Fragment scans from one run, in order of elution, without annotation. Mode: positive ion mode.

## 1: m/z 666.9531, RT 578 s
strong (>30%): 87.0437
medium (5-30%): 145.0833 203.1277 341.2029

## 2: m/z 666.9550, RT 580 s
strong (>30%): 87.0444
medium (5-30%): 145.0857

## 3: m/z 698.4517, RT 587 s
strong (>30%): 698.4526
medium (5-30%): 87.0421 226.9529 675.4629 88.0476 417.2463 319.2141
weak (<5%): 200.1207

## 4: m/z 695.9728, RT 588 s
strong (>30%): 87.0443 88.0513
medium (5-30%): 203.1261

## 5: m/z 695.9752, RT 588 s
strong (>30%): 87.0448
medium (5-30%): 675.4501

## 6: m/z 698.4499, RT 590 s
strong (>30%): 698.4519
medium (5-30%): 87.0448 355.0701

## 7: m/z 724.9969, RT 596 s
strong (>30%): 87.0431
medium (5-30%): 721.4711 704.9581 399.2273 204.1311 261.1661 233.1705 704.4477 319.2133

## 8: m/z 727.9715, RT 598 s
strong (>30%): 727.9753
medium (5-30%): 87.0441 203.1259 704.4631 145.0873 591.3680 284.8139 226.9479 81.0331 704.9796

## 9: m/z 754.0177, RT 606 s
strong (>30%): 87.0438
medium (5-30%): 117.0887 203.1254 175.1325

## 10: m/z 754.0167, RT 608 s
strong (>30%): 87.0450
medium (5-30%): 203.1280 200.1211 204.1340 733.9963

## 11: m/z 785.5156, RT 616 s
strong (>30%): 785.5132
medium (5-30%): 87.0451 783.5528 783.8743
weak (<5%): 261.1677 341.1899 203.1258 763.0044 117.0916 763.4832 783.1937 533.3358 475.2857

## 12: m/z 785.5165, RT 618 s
strong (>30%): 785.5157
medium (5-30%): 87.0447 783.5440 783.1770 203.1254 229.1387 261.1730
weak (<5%): 707.4562 319.2139 145.0861 284.8167 782.2037 200.1212 258.1669 341.1984

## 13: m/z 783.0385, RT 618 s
strong (>30%): 87.0440 203.1263 781.1819
medium (5-30%): 200.1208 145.0867 591.3759 162.9952 284.8091

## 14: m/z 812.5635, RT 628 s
strong (>30%): 87.0435 203.1285
medium (5-30%): 261.1645 175.1294

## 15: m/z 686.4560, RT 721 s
strong (>30%): 686.4554 226.9495 87.0443
medium (5-30%): 158.9632 243.9397 671.1300 216.9232 670.7893 90.9770

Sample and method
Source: Mus musculus
Acquired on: maXis
Study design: Mouse samples analysed by C18 reversed-phase LC-MS/MS in 96-well plate format as part of a SEED project.
Preparation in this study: C18 reversed-phase UHPLC on a Bruker maXis Impact, positive polarity LC-MS/MS.
Method: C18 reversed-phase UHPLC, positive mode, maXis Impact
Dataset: SEED - select analysis files
Keywords: SEED
Repository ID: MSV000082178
